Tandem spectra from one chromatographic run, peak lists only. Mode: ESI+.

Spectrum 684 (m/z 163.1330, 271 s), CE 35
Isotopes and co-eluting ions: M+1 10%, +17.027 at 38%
89.0349 33
101.0466 9
107.0625 100
117.0907 4
119.1056 9
121.1044 5
121.9932 2
135.1362 27
145.1028 14
147.0920 8

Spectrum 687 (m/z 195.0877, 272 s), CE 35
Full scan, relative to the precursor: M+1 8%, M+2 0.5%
89.9794 2
110.0121 2
111.0044 3
134.1507 2
138.0864 33
139.1665 88
152.0529 8
155.0392 100
172.9636 5
178.1357 18
179.0673 2

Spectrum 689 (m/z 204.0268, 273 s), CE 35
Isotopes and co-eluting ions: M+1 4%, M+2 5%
163.0414 100
181.0339 22
185.8697 2
186.9929 3

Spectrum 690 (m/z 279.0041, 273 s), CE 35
149.1353 18
166.9883 13
193.1520 10
201.0523 13
204.9047 62
207.0936 5
209.1677 2
219.2758 3
221.0766 9
222.8622 3
233.0370 5
235.0042 18
237.9168 100
251.1482 4
253.0528 4
260.9257 39
263.1049 11

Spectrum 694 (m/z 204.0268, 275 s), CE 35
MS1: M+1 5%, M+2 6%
158.0437 2
163.1075 100
180.9850 26
186.0399 2
187.1469 2

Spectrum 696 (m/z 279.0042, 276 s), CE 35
95.1274 2
149.0933 19
167.0389 18
193.0781 6
201.0872 14
204.8376 61
207.0397 5
209.0904 6
221.1499 13
223.2528 2
233.1803 4
235.0568 14
237.8560 100
253.0329 4
260.9270 29
263.0762 7
264.1407 2

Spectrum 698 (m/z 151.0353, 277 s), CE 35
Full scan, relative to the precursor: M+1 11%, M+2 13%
109.9998 100
111.0393 9
127.9306 4

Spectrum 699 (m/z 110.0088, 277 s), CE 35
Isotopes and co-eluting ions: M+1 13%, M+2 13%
66.0238 100
69.0111 15
82.0308 42

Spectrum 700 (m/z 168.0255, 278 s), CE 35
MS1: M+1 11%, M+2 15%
127.0445 100
144.9375 10

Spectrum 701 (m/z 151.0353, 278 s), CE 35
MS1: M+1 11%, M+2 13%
112.0612 100
129.9263 6

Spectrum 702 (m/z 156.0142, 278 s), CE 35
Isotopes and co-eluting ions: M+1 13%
110.0017 100
127.9516 6

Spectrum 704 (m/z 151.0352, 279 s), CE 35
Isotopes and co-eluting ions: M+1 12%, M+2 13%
110.0068 100
110.9876 13
127.9250 6

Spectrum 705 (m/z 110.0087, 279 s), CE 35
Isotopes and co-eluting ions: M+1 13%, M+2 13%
66.0226 100
68.9549 13
82.0337 36

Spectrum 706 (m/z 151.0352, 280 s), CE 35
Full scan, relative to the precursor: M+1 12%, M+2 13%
112.0458 100
130.0174 6

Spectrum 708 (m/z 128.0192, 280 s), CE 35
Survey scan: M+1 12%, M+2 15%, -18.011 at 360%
84.0635 5
110.0050 100

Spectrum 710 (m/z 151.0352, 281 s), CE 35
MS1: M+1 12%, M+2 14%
110.0296 100
111.0386 12
127.9662 6

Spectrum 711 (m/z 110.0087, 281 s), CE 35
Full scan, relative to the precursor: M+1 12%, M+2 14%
65.9905 100
68.9430 14
82.0331 38

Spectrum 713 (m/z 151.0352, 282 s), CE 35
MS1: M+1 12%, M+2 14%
111.9936 100
129.8251 5

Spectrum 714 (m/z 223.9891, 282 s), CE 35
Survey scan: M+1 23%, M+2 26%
183.0141 100
200.8970 18

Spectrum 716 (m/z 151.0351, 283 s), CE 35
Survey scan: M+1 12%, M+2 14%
110.0028 100
111.0009 12
127.9470 6

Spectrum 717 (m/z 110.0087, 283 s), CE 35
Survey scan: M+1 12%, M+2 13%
66.0196 100
68.9987 12
82.0218 34

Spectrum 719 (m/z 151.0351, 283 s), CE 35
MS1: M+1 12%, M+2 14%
112.0101 100
129.9228 4

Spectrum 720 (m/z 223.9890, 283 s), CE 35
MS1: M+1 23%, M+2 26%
183.1244 100
200.9098 16

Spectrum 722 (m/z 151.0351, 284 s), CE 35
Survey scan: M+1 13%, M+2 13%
109.9903 100
111.0002 11
127.9069 6

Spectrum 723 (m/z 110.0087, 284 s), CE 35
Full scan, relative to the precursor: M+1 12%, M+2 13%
66.0857 100
69.0809 13
81.9968 34

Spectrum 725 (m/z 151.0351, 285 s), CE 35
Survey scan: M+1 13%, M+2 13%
111.9675 100
129.8790 5

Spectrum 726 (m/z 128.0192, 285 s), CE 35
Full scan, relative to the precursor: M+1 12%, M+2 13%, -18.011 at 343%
84.0038 5
109.9818 100
128.0218 3

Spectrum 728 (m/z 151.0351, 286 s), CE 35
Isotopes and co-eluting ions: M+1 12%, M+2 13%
110.0327 100
110.9999 7
127.9655 4

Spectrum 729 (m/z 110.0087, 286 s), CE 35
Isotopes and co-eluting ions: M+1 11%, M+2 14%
66.0289 39
69.0089 5
82.0728 15
89.4867 100
98.4448 32

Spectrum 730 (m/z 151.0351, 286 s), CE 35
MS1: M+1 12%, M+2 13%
109.0424 4
112.0525 100
130.0587 5
132.0987 3
141.1269 2

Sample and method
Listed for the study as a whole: Physcomitrium patens, blank sample
Acquired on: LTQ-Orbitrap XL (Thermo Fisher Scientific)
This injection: organism: Physcomitrium patens; tissue: gametophore; strain: Gransden; treatment: 18O treatment
Study: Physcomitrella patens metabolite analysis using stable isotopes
